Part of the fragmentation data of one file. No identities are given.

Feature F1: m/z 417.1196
367.120:100 309.042:93 297.038:92 352.092:81 281.044:32 265.048:14 253.052:13 175.002:9 312.065:9 269.043:7 225.017:3 283.099:2
